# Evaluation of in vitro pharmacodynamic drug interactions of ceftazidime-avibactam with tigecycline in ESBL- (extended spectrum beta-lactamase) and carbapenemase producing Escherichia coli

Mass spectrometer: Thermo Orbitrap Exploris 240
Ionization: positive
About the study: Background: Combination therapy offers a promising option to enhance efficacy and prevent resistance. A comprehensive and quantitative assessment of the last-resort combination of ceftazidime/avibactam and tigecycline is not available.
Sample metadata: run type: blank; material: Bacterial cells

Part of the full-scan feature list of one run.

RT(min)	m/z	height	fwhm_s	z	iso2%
7.57	632.6865	2.9e4	6	-	-
7.57	541.8065	2.7e4	6	-	-
7.57	457.8452	2.5e4	6	-	-
7.57	72.7122	2.5e4	5	-	-
7.57	292.8337	2.4e4	6	-	-
7.57	616.6628	2.3e4	15	-	-
7.57	195.9770	2.2e4	7	-	-
7.57	625.7674	2.0e4	5	-	-
7.57	69.6328	1.9e4	6	-	-
7.57	210.8878	1.7e4	6	-	-
7.57	296.8411	1.7e4	6	-	-
7.57	786.5826	1.7e4	16	-	-
7.57	78.9619	1.6e4	6	-	-
7.57	862.6014	1.5e4	13	-	-
7.59	205.9614	1.8e5	7	-	-
7.59	798.6105	1.5e5	6	-	-
7.59	280.8181	9.4e4	7	-	-
7.59	837.5939	8.0e4	5	1	42
7.59	126.9206	7.6e4	6	-	-
7.59	114.8926	5.4e4	8	-	-
7.59	881.5745	5.3e4	7	-	-
7.59	532.7018	5.1e4	15	-	-
7.59	191.9822	4.7e4	6	-	-
7.59	228.4185	4.5e4	6	-	-
7.59	528.7548	3.7e4	18	-	-
7.59	375.8821	2.8e4	6	-	-
7.59	194.9454	2.7e4	8	-	-
7.59	208.0134	2.5e4	6	-	-
7.59	316.8623	2.5e4	4	-	-
7.59	696.6768	2.5e4	16	-	-
7.59	225.9698	2.3e4	8	-	-
7.59	444.7936	2.2e4	19	-	-
7.59	124.0854	1.8e4	25	-	-
7.59	438.7773	1.7e4	18	-	-
7.60	74.0599	1.4e5	7	-	-
7.60	100.0755	7.2e4	26	-	-
7.60	122.9277	6.2e4	4	-	-
7.60	354.8162	4.7e4	21	-	-
7.60	459.3076	4.1e4	17	-	-
7.60	358.8343	4.1e4	8	-	-
7.60	190.9117	4.0e4	20	-	-
7.60	114.0548	3.9e4	25	-	-
7.60	534.6994	3.8e4	15	-	-
7.60	448.7405	3.4e4	14	-	-
7.60	241.9977	3.2e4	7	-	-
7.60	200.1391	3.0e4	15	-	-
7.60	228.1340	2.9e4	27	-	-
7.60	473.3233	2.4e4	7	-	-
7.60	121.0687	2.3e4	10	-	-
7.60	290.9144	2.2e4	6	-	-
7.60	122.9290	2.2e4	6	-	-
7.60	517.3493	2.1e4	13	-	-
7.60	206.9261	2.0e4	6	-	-
7.60	281.0894	1.8e4	10	-	-
7.60	170.1286	1.8e4	27	-	-
7.60	453.2089	1.6e4	18	-	-
7.62	76.0391	6.2e4	26	-	-
7.62	415.2815	3.5e4	11	-	-
7.62	503.3337	3.4e4	15	-	-
7.62	228.4159	3.2e4	19	-	-
7.62	157.0969	3.2e4	26	-	-
7.62	533.3444	2.9e4	14	-	-
7.62	321.1306	2.9e4	16	-	-
7.62	445.2921	2.5e4	16	-	-
7.62	577.3702	2.2e4	13	-	-
7.62	210.0952	2.1e4	22	-	-
7.62	263.0787	2.0e4	11	-	-
7.62	156.1129	1.7e4	26	-	-
7.62	591.3859	1.6e4	14	-	-
7.63	198.0637	2.7e5	4	-	-
7.63	147.1126	1.1e5	26	1	-
7.63	242.1861	6.7e4	26	-	-
7.63	401.2660	2.5e4	15	-	-
7.63	185.1646	2.2e4	9	-	-
7.63	409.1830	2.0e4	19	-	-
7.63	117.0675	1.9e4	28	-	-
7.63	347.1826	1.6e4	6	-	-
7.63	245.1283	1.3e4	27	-	-
7.65	90.0548	3.8e5	28	1	-
7.65	106.0497	1.1e5	27	-	-
7.65	226.1548	4.9e4	24	1	-
7.65	237.1344	2.5e4	26	-	-
7.65	159.1126	1.9e4	23	-	-
7.65	88.0392	1.7e4	29	-	-
7.65	176.0915	1.7e4	23	-	-
7.65	110.0599	1.6e4	25	-	-
7.65	69.0697	1.4e4	10	-	-
7.65	133.0686	1.3e4	17	-	-
7.66	473.2505	2.1e5	29	1	8
7.66	429.2971	1.9e4	13	-	-
7.66	66.0337	1.3e4	18	-	-
7.66	272.1684	1.2e4	7	-	-
7.68	182.0810	9.7e4	28	-	-
7.68	151.0615	4.2e4	25	-	-
7.68	146.0268	3.5e4	21	-	-
7.68	268.1653	3.1e4	23	-	-
7.68	778.6400	2.6e4	7	-	-
7.68	371.2554	2.3e4	18	-	-
7.68	612.7156	2.2e4	17	-	-
7.68	365.1568	2.0e4	23	-	-
7.68	145.1333	1.9e4	20	-	-
7.68	780.6376	1.9e4	12	-	-
7.68	385.2710	1.5e4	24	-	-
7.68	167.0813	1.5e4	21	-	-
7.68	700.6237	1.4e4	13	-	-
7.68	105.0738	1.4e4	12	-	-
7.69	233.0783	1.0e5	20	-	-
7.69	158.1174	8.9e4	27	-	-
7.69	526.7566	7.0e4	16	-	-
7.69	277.1044	5.7e4	17	-	-
7.69	144.1017	5.7e4	26	-	-
7.69	228.1704	5.4e4	26	-	-
7.69	694.6789	4.8e4	13	-	-
7.69	205.0969	4.7e4	27	-	-
7.69	610.7177	3.7e4	8	-	-
7.69	116.1432	3.5e4	23	-	-
7.69	136.0755	3.3e4	25	-	-
7.69	357.2398	2.4e4	24	-	-
7.69	450.7382	2.1e4	15	-	-
7.69	702.6220	1.6e4	13	-	-
7.69	343.1514	1.3e4	16	-	-
7.69	182.1173	1.2e4	5	-	-
7.71	156.0420	1.7e5	19	1	9
7.71	102.0548	1.1e5	27	-	-
7.71	144.9820	3.1e4	25	-	-
7.71	113.1072	2.5e4	18	-	-
7.71	206.0246	2.4e4	21	-	-
7.71	185.1282	2.3e4	22	-	-
7.71	315.1564	2.1e4	18	-	-
7.71	289.1408	1.9e4	8	-	-
7.71	145.0970	1.8e4	23	-	-
7.71	148.0774	1.7e4	21	-	-
7.71	631.5525	1.6e4	16	-	-
7.71	138.0547	1.6e4	24	-	-
7.71	146.9801	1.5e4	19	-	-
7.71	149.0595	1.4e4	31	-	-
7.73	603.5216	7.4e4	19	1	-
7.73	270.1810	6.4e4	28	-	-
7.73	284.1965	4.5e4	25	-	-
7.73	247.0477	4.3e4	31	-	-
7.73	256.1654	4.0e4	26	-	-
7.73	178.1224	2.7e4	27	-	-
7.73	121.0872	2.2e4	29	-	-
7.73	516.7279	2.2e4	8	-	-
7.73	118.0747	2.1e4	27	-	-
7.73	510.7828	2.1e4	10	-	-
7.73	139.1189	2.0e4	26	-	-
7.73	432.7668	1.8e4	9	-	-
7.73	600.6892	1.8e4	7	-	-
7.73	371.3152	1.7e4	28	-	-
7.73	678.7045	1.4e4	5	-	-
7.74	251.1500	3.3e5	27	1	-
7.74	104.0705	2.0e5	26	-	-
7.74	134.0810	1.8e5	14	-	-
7.74	84.0806	1.5e5	16	-	-
7.74	130.0861	1.4e5	26	-	-
7.74	243.1701	6.0e4	22	-	-
7.74	86.0599	4.6e4	23	-	-
7.74	111.0551	4.3e4	23	-	-
7.74	169.1334	3.6e4	21	-	-
7.74	215.1177	3.0e4	23	-	-
7.74	123.0551	2.9e4	26	-	-
7.74	89.0708	2.9e4	8	-	-
7.74	356.8121	2.7e4	19	-	-
7.74	110.0711	2.4e4	21	-	-
7.74	72.0442	2.3e4	5	-	-
7.74	164.1279	2.1e4	20	-	-
7.74	183.0914	1.7e4	20	-	-
7.74	236.1220	1.7e4	21	-	-
7.74	224.1391	1.6e4	30	-	-
7.74	81.0446	1.6e4	20	-	-
7.74	180.1129	1.5e4	23	-	-
7.74	518.7252	1.5e4	8	-	-
7.74	152.0817	1.4e4	18	-	-
7.74	162.0759	1.4e4	29	-	-
7.74	204.2198	1.4e4	11	-	-
7.74	236.1391	1.3e4	14	-	-
7.76	128.0704	1.6e5	26	1	-
7.76	209.0919	1.4e5	27	-	-
7.76	133.0316	1.3e5	26	-	-
7.76	60.0443	1.3e5	26	-	-
7.76	114.0660	6.1e4	23	-	-
7.76	144.0653	6.0e4	24	-	-
7.76	104.1068	5.4e4	11	-	-
7.76	242.1497	4.4e4	27	-	-
7.76	265.1544	3.3e4	28	-	-
7.76	195.1126	3.1e4	28	-	-
7.76	201.1232	2.2e4	23	-	-
7.76	143.0813	2.1e4	29	-	-
7.76	226.1264	2.1e4	29	-	-
7.76	181.9880	1.8e4	19	-	-
7.76	269.1065	1.8e4	22	-	-
7.76	80.0493	1.7e4	28	-	-
7.76	594.7436	1.6e4	7	-	-
7.76	190.1265	1.5e4	22	-	-
7.76	94.0650	1.4e4	15	-	-
7.76	141.0657	1.3e4	23	-	-
7.77	120.0806	2.5e5	26	-	-
7.77	117.0738	2.2e5	15	-	-
7.77	132.0653	1.9e5	27	-	-
